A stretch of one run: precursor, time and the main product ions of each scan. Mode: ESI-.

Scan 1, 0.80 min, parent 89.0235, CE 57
- 59.0130 (1000)
- 89.0236 (488)

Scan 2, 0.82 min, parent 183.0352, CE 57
- 50.4103 (25)
- 77.1286 (34)
- 86.9646 (24)
- 100.7065 (25)
- 128.6916 (30)
- 139.0919 (1000)

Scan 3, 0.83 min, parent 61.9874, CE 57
- 61.9875 (1000)

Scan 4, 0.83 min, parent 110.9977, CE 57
- 50.7293 (779)
- 56.5384 (1000)
- 79.2658 (976)
- 100.1219 (964)

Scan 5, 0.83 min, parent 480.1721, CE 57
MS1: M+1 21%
- 98.0024 (550)
- 153.9606 (545)
- 183.0819 (1000)
- 263.0784 (522)
- 277.2238 (698)
- 362.1468 (699)
- 428.0938 (660)
- 467.2224 (644)

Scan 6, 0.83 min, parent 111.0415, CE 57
- 67.0293 (299)
- 68.0131 (429)
- 111.0413 (1000)

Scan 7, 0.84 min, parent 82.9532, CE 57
- 50.9635 (5)
- 66.9583 (130)
- 76.0118 (5)
- 82.9533 (1000)

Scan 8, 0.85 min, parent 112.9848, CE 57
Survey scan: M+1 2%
- 68.9949 (1000)
- 112.9849 (41)

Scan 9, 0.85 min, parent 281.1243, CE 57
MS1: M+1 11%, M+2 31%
- 55.2326 (861)
- 56.2823 (636)
- 57.3379 (667)
- 61.5765 (816)
- 73.9376 (817)
- 82.6936 (817)
- 126.3851 (861)
- 188.3479 (870)
- 200.1026 (862)
- 206.4216 (1000)

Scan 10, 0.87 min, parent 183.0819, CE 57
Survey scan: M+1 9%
- 81.9989 (30)
- 98.4791 (32)
- 134.7893 (31)
- 139.0917 (782)
- 183.0819 (1000)

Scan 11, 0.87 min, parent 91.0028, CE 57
- 82.0674 (843)
- 82.6877 (822)
- 84.3581 (1000)
- 84.6196 (926)

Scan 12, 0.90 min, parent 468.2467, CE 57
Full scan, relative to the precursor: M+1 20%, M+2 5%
- 84.0149 (833)
- 104.9468 (930)
- 110.0692 (890)
- 196.0434 (1000)
- 303.3035 (956)

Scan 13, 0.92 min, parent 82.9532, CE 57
- 66.9583 (125)
- 82.9532 (1000)

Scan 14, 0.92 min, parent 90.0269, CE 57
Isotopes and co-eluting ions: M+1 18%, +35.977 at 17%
- 69.1728 (43)
- 72.0159 (49)
- 90.0269 (1000)

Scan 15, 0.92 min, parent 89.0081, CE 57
- 66.0834 (297)
- 71.0129 (1000)
- 87.0079 (515)

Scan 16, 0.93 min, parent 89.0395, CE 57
- 71.0127 (1000)
- 87.0075 (681)

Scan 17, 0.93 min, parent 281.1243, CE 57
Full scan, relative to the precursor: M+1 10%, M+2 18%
- 61.9875 (1000)
- 62.9598 (162)
- 232.0677 (167)
- 270.2351 (174)

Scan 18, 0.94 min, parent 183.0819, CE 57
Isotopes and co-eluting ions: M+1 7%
- 68.9947 (110)
- 112.9847 (102)
- 116.9949 (81)
- 139.0920 (865)
- 183.0820 (1000)

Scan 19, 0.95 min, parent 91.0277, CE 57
- 54.8975 (51)
- 73.0172 (75)
- 88.0697 (60)
- 91.0278 (1000)

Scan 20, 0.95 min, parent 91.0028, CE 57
- 75.8745 (1000)
- 77.9500 (973)
- 82.0911 (889)

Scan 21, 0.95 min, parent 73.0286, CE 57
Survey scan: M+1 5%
- 72.9921 (28)
- 73.0286 (1000)

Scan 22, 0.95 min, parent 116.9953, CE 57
- 73.0286 (1000)
- 99.0078 (103)

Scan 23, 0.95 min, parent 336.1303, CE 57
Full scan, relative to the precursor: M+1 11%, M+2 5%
- 73.0282 (521)
- 117.0185 (1000)
- 131.1351 (284)
- 214.2356 (288)
- 227.9517 (292)

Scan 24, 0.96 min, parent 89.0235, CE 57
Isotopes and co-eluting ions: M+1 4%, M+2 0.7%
- 85.7399 (26)
- 89.0236 (1000)

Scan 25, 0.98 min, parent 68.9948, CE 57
- 58.5807 (45)
- 68.9948 (1000)

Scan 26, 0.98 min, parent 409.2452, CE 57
- 75.9392 (206)
- 93.6046 (288)
- 154.3231 (227)
- 192.4977 (214)
- 374.3568 (225)
- 409.2446 (1000)

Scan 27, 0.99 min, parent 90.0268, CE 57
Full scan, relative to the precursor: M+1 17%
- 69.8300 (34)
- 72.0163 (41)
- 77.6548 (34)
- 78.4454 (31)
- 79.9441 (33)
- 90.0269 (1000)

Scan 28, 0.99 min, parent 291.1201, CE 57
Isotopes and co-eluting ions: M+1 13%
- 73.0284 (604)
- 79.9561 (354)
- 88.9168 (288)
- 116.9956 (417)
- 117.0185 (1000)
- 186.9983 (491)
- 216.8619 (312)

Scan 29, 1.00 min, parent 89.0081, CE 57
- 71.0128 (1000)

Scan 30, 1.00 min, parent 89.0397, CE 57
- 71.0128 (1000)

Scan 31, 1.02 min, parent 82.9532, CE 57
- 64.0924 (8)
- 66.9583 (116)
- 82.9533 (1000)

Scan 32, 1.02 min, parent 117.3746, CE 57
- 73.0286 (1000)
- 99.0077 (80)

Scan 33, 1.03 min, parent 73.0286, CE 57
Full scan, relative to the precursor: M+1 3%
- 53.2125 (13)
- 54.8984 (13)
- 73.0286 (1000)

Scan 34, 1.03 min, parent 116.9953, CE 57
- 73.0286 (1000)
- 99.0079 (110)

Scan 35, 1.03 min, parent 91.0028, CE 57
- 54.0903 (833)
- 64.6391 (1000)
- 69.8982 (907)
- 78.2559 (950)

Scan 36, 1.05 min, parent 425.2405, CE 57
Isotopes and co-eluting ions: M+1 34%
- 116.0722 (183)
- 157.8077 (232)
- 213.1236 (368)
- 425.2422 (1000)

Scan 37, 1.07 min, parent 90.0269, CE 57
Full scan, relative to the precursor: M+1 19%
- 51.1175 (55)
- 63.7170 (64)
- 65.1329 (74)
- 76.5216 (63)
- 90.0270 (1000)

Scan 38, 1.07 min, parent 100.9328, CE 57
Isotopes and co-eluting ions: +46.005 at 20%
- 58.7063 (640)
- 59.8487 (541)
- 61.4924 (652)
- 65.2759 (632)
- 96.5341 (788)
- 100.9326 (1000)

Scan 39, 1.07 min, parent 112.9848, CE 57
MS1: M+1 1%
- 68.9949 (1000)
- 112.9846 (39)

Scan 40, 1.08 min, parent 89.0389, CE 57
- 71.0129 (1000)
- 87.0079 (995)

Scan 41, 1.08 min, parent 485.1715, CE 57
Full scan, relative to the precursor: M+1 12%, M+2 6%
- 163.9571 (752)
- 247.0177 (1000)
- 286.0157 (838)
- 441.6781 (826)

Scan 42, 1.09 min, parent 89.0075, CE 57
- 64.9186 (594)
- 71.0126 (667)
- 87.0077 (1000)

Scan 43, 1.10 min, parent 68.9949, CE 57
- 68.9948 (1000)

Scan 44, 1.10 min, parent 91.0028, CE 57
- 50.1198 (978)
- 54.9413 (985)
- 63.3948 (1000)
- 67.9928 (860)

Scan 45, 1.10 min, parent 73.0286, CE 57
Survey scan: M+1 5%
- 53.8141 (24)
- 55.9120 (25)
- 57.0436 (30)
- 73.0286 (1000)

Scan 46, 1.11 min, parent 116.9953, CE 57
- 73.0286 (1000)
- 80.1680 (20)
- 93.6831 (20)
- 99.0079 (109)

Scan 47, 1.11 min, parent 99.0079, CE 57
- 98.9484 (646)
- 98.9551 (936)
- 99.0080 (1000)

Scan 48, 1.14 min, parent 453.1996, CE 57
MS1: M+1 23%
- 156.1091 (639)
- 225.0881 (1000)
- 227.1024 (764)
- 255.2494 (615)

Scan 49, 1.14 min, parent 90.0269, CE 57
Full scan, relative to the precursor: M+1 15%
- 50.7944 (129)
- 62.3379 (117)
- 63.6346 (128)
- 68.7479 (128)
- 71.0783 (135)
- 77.7640 (134)
- 90.0269 (1000)

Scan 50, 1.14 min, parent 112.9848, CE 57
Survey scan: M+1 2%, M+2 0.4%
- 68.9949 (1000)
- 112.9844 (36)

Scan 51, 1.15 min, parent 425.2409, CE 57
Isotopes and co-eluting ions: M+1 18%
- 58.1156 (266)
- 59.9773 (242)
- 60.2258 (239)
- 60.5535 (252)
- 74.1284 (230)
- 74.4414 (230)
- 120.1975 (241)
- 140.9799 (239)
- 145.4209 (253)
- 148.7906 (255)
- 425.2417 (1000)

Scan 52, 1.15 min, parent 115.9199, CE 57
- 54.2026 (74)
- 79.3050 (72)
- 84.4990 (79)
- 84.5056 (66)
- 86.6711 (76)
- 89.5243 (71)
- 99.9250 (748)
- 115.9199 (1000)

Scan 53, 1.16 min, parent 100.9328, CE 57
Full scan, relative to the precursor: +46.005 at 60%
- 53.8149 (433)
- 88.2759 (434)
- 100.9329 (1000)

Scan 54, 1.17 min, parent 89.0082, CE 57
- 68.0527 (523)
- 71.0130 (933)
- 87.0075 (1000)

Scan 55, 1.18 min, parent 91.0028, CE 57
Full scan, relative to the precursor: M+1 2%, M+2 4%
- 65.6071 (1000)

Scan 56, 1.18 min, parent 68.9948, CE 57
- 68.9949 (1000)

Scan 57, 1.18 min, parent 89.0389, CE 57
- 71.0129 (1000)
- 72.9919 (191)
- 87.0078 (871)

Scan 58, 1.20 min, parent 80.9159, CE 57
- 80.9160 (1000)

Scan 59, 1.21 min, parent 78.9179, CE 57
- 63.9434 (16)
- 63.9611 (8)
- 78.9180 (1000)

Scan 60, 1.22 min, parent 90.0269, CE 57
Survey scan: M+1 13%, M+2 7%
- 57.6616 (292)
- 87.6749 (272)
- 90.0269 (1000)

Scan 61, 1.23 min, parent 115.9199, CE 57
- 67.8834 (64)
- 99.9249 (807)
- 115.9199 (1000)

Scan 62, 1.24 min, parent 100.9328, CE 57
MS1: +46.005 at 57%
- 50.9591 (488)
- 100.9328 (1000)

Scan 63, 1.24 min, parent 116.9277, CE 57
- 73.0286 (1000)
- 99.0078 (97)
- 99.9250 (174)
- 116.9276 (203)

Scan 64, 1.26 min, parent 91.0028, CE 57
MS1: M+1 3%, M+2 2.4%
- 51.7277 (1000)
- 61.4833 (820)
- 69.2534 (802)

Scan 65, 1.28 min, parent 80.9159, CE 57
- 80.9159 (1000)

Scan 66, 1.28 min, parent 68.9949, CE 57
- 50.1642 (51)
- 52.7001 (46)
- 53.2984 (46)
- 54.3288 (51)
- 54.6605 (53)
- 55.2299 (47)
- 58.7030 (46)
- 59.1391 (51)
- 59.1628 (50)
- 62.7167 (52)
- 63.3620 (47)
- 65.0222 (47)
- 67.4329 (53)
- 68.9948 (1000)

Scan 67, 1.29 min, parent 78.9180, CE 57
- 78.9180 (1000)

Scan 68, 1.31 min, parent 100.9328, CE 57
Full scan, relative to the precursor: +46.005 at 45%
- 93.7878 (375)
- 95.3252 (338)
- 96.6518 (398)
- 100.9327 (1000)

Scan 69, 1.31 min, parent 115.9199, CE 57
- 99.9249 (870)
- 104.9487 (70)
- 115.9200 (1000)

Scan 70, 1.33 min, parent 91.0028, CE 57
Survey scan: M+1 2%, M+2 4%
- 50.0078 (903)
- 55.6543 (888)
- 55.9592 (889)
- 63.1397 (1000)

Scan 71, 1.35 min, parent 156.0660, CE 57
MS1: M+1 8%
- 99.9248 (14)
- 156.0659 (1000)

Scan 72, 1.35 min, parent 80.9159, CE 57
- 80.9159 (1000)

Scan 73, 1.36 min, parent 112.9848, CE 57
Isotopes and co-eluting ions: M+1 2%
- 68.9949 (1000)
- 112.9846 (42)

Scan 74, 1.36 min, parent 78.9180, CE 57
- 78.9180 (1000)

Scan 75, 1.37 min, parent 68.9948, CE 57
- 51.2653 (59)
- 68.9948 (1000)

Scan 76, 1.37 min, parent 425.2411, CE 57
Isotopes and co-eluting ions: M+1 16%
- 69.0336 (262)
- 150.8848 (290)
- 212.1802 (268)
- 322.7646 (266)
- 425.2392 (1000)

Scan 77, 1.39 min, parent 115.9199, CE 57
- 56.5494 (64)
- 68.6654 (52)
- 76.3050 (58)
- 92.2639 (55)
- 99.9249 (691)
- 115.9199 (1000)

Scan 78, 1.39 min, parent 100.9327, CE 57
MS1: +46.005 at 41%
- 56.0523 (304)
- 67.9146 (334)
- 77.9028 (337)
- 100.9329 (1000)

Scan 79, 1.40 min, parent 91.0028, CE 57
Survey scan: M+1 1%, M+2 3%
- 52.7880 (821)
- 57.3344 (809)
- 58.3381 (865)
- 60.4785 (823)
- 84.0168 (1000)

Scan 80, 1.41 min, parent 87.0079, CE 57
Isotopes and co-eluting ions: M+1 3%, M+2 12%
- 84.0120 (715)
- 87.0076 (1000)

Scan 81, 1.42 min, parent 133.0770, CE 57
- 71.0129 (1000)
- 87.0079 (535)
- 87.0443 (144)
- 89.0235 (217)

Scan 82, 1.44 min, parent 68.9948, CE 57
- 68.9948 (1000)

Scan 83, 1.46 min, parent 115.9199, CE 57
- 52.6540 (63)
- 56.3032 (59)
- 57.4419 (66)
- 99.9248 (787)
- 115.9199 (1000)

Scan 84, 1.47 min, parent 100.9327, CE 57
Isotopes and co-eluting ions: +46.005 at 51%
- 59.8070 (369)
- 72.6593 (431)
- 76.4025 (421)
- 100.9325 (1000)

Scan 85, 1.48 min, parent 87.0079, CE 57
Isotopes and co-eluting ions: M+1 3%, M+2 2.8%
- 65.8575 (131)
- 80.7623 (141)
- 87.0079 (1000)

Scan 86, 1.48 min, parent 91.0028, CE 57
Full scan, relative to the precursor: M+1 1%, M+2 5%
- 54.0591 (703)
- 55.9250 (865)
- 56.0731 (819)
- 60.9922 (856)
- 61.9954 (696)
- 64.9086 (744)
- 75.8788 (1000)
- 84.0112 (976)
- 84.0173 (760)
- 88.9503 (752)

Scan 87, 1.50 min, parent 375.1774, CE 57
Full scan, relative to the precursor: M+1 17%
- 133.0498 (803)
- 232.2023 (890)
- 241.1188 (1000)
- 327.8548 (876)

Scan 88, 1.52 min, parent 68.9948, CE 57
- 56.3204 (38)
- 63.4103 (38)
- 68.9948 (1000)

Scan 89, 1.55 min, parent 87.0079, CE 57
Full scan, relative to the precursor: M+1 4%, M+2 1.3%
- 50.3879 (131)
- 53.8341 (131)
- 63.2073 (112)
- 63.2111 (125)
- 71.3395 (128)
- 87.0079 (1000)

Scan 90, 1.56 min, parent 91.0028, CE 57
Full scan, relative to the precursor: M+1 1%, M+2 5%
- 52.7262 (1000)

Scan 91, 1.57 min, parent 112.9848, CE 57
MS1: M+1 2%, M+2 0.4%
- 68.9949 (1000)
- 112.9848 (33)

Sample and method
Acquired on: Thermo Q Exactive HF hybrid Orbitrap
Treatment: Vesamicolhydrochloride
Medium: Brain Heart Infusion
Run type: medium control
Dose: 20 µM
Material: bacterial growth medium
Sample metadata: sample source: bacterial growth media
Dataset: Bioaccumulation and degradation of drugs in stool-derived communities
